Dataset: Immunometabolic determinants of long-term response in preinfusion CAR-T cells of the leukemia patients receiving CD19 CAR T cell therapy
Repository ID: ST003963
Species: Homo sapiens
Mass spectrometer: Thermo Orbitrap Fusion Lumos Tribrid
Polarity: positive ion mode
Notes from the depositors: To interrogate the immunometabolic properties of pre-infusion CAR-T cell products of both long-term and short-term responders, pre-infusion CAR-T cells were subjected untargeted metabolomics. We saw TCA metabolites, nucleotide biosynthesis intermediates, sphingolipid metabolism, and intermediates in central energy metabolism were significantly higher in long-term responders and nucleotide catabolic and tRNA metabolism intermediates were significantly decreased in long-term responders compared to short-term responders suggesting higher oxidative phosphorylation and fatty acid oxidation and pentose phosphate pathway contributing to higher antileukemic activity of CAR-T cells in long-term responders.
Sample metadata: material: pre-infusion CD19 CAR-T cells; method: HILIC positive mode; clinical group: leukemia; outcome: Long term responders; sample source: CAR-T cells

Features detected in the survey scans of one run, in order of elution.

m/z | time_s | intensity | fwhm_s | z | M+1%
121.063 | 190 | 1.3e5 | 7 | - | -
220.133 | 190 | 1.3e5 | 33 | - | -
100.063 | 190 | 1.3e5 | 7 | - | -
217.120 | 190 | 1.2e5 | 6 | - | -
74.098 | 190 | 1.1e5 | 8 | - | -
195.102 | 190 | 1.1e5 | 50 | - | -
73.076 | 190 | 1.1e5 | 46 | - | -
128.118 | 190 | 9.9e4 | 18 | - | -
214.108 | 190 | 9.6e4 | 3 | - | -
96.068 | 191 | 2.2e5 | 6 | - | -
114.074 | 191 | 1.3e5 | 8 | - | -
167.081 | 191 | 9.6e4 | 44 | - | -
89.071 | 191 | 9.5e4 | 57 | - | -
111.092 | 191 | 6.3e5 | 60 | - | -
88.076 | 192 | 1.1e6 | 5 | - | -
115.123 | 192 | 2.1e5 | 72 | - | -
330.197 | 192 | 1.1e5 | 20 | - | -
124.052 | 193 | 5.3e5 | 128 | - | -
106.065 | 193 | 1.2e5 | 42 | - | -
138.091 | 194 | 6.6e5 | 12 | 1 | 11
97.065 | 194 | 3.4e5 | 5 | - | -
88.076 | 195 | 9.9e5 | 4 | - | -
140.082 | 196 | 1.1e6 | 2 | - | -
76.039 | 196 | 5.2e5 | 3 | - | -
145.097 | 196 | 4.9e5 | 3 | - | -
87.055 | 196 | 4.6e5 | 64 | - | -
86.084 | 196 | 4.1e5 | 3 | - | -
119.081 | 196 | 3.3e5 | 3 | - | -
158.092 | 196 | 2.9e5 | 3 | - | -
165.113 | 196 | 1.5e5 | 3 | - | -
128.082 | 196 | 1.2e5 | 8 | - | -
98.984 | 196 | 1.1e5 | 8 | - | -
84.044 | 196 | 1.0e5 | 29 | - | -
246.110 | 196 | 1.0e5 | 18 | - | -
227.009 | 196 | 9.7e4 | 11 | - | -
102.128 | 198 | 3.9e5 | 101 | - | -
230.248 | 198 | 1.4e5 | 33 | - | -
138.091 | 199 | 5.9e5 | 73 | - | -
179.035 | 199 | 1.0e5 | 54 | - | -
105.066 | 199 | 1.0e5 | 18 | - | -
